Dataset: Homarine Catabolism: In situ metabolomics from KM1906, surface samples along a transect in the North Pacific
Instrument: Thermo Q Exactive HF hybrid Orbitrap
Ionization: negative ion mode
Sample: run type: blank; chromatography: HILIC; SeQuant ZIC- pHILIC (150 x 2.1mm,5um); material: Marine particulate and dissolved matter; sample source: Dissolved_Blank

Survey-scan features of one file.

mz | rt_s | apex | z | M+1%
165.030 | 137 | 7.1e4 | - | -
228.932 | 139 | 1.1e5 | - | -
234.933 | 140 | 1.2e5 | - | -
118.040 | 140 | 8.1e4 | - | -
155.946 | 140 | 7.8e4 | - | -
258.922 | 140 | 6.7e4 | - | -
134.972 | 140 | 6.4e4 | - | -
187.051 | 140 | 2.9e5 | - | -
162.960 | 140 | 1.8e5 | - | -
188.939 | 140 | 1.6e5 | - | -
229.026 | 140 | 8.5e4 | - | -
283.630 | 140 | 8.4e4 | - | -
221.154 | 140 | 7.4e4 | - | -
95.024 | 140 | 6.9e4 | - | -
61.027 | 140 | 6.4e4 | - | -
123.997 | 141 | 4.1e4 | - | -
212.019 | 142 | 1.7e5 | - | -
206.163 | 142 | 9.7e4 | - | -
137.035 | 142 | 6.0e4 | - | -
232.925 | 143 | 2.0e5 | - | -
95.975 | 143 | 8.7e4 | - | -
95.032 | 143 | 7.1e4 | - | -
124.043 | 143 | 5.9e4 | - | -
174.954 | 144 | 1.1e5 | - | -
157.012 | 144 | 9.0e4 | - | -
77.968 | 144 | 7.0e4 | - | -
90.970 | 144 | 6.7e4 | - | -
144.975 | 145 | 4.5e4 | - | -
161.035 | 146 | 2.5e5 | - | -
180.030 | 146 | 1.7e5 | - | -
168.056 | 146 | 1.4e5 | - | -
310.903 | 146 | 1.0e5 | - | -
61.970 | 146 | 8.7e4 | - | -
166.957 | 146 | 6.2e4 | - | -
167.057 | 147 | 9.0e4 | - | -
162.019 | 149 | 9.5e4 | - | -
337.907 | 151 | 1.8e5 | - | -
227.106 | 151 | 1.1e5 | - | -
160.040 | 151 | 9.9e4 | - | -
123.901 | 151 | 9.6e4 | - | -
90.970 | 151 | 5.0e4 | - | -
116.934 | 152 | 1.0e5 | - | -
339.905 | 152 | 8.3e4 | - | -
249.970 | 152 | 6.8e4 | - | -
211.067 | 152 | 6.0e4 | - | -
114.935 | 153 | 1.4e5 | - | -
91.029 | 154 | 2.2e5 | - | -
120.056 | 154 | 1.9e5 | - | -
133.040 | 154 | 1.5e5 | - | -
123.056 | 154 | 1.5e5 | - | -
227.058 | 154 | 1.4e5 | - | -
92.024 | 154 | 1.2e5 | - | -
171.102 | 154 | 6.8e4 | - | -
61.036 | 154 | 6.1e4 | - | -
154.998 | 155 | 1.5e5 | - | -
129.055 | 155 | 1.0e5 | - | -
196.989 | 156 | 1.1e5 | - | -
241.975 | 156 | 8.5e4 | - | -
135.035 | 156 | 7.4e4 | - | -
88.039 | 157 | 1.2e5 | - | -
63.961 | 157 | 7.7e4 | - | -
215.083 | 157 | 7.4e4 | - | -
336.983 | 158 | 7.6e4 | - | -
155.946 | 158 | 6.8e4 | - | -
330.962 | 159 | 2.2e5 | - | -
168.050 | 159 | 7.9e4 | - | -
101.023 | 159 | 7.8e4 | - | -
206.046 | 162 | 9.4e4 | - | -
120.045 | 162 | 5.4e4 | - | -
408.940 | 162 | 9.4e4 | - | -
105.045 | 163 | 9.4e4 | - | -
163.062 | 163 | 7.1e4 | - | -
61.037 | 163 | 6.9e4 | - | -
117.928 | 163 | 5.5e4 | - | -
157.996 | 164 | 9.6e4 | - | -
61.036 | 164 | 7.7e4 | - | -
227.202 | 164 | 7.1e4 | - | -
171.067 | 164 | 6.1e4 | - | -
100.039 | 164 | 4.7e4 | - | -
199.051 | 165 | 5.1e4 | - | -
81.045 | 166 | 9.9e4 | - | -
173.035 | 166 | 6.4e4 | - | -
137.043 | 166 | 6.2e4 | - | -
91.980 | 166 | 5.2e4 | - | -
95.024 | 167 | 1.6e5 | - | -
336.899 | 167 | 8.1e4 | - | -
169.086 | 167 | 7.9e4 | - | -
121.051 | 168 | 7.4e4 | - | -
95.975 | 168 | 6.8e4 | - | -
109.941 | 168 | 6.8e4 | - | -
182.964 | 168 | 5.5e4 | - | -
61.017 | 170 | 3.3e5 | - | -
212.240 | 170 | 1.2e5 | - | -
107.043 | 170 | 8.2e4 | - | -
157.051 | 170 | 7.3e4 | - | -
169.098 | 172 | 5.6e4 | - | -
93.034 | 173 | 3.4e5 | - | -
119.024 | 173 | 1.0e5 | - | -
112.998 | 173 | 8.7e4 | - | -
82.029 | 175 | 1.7e5 | - | -
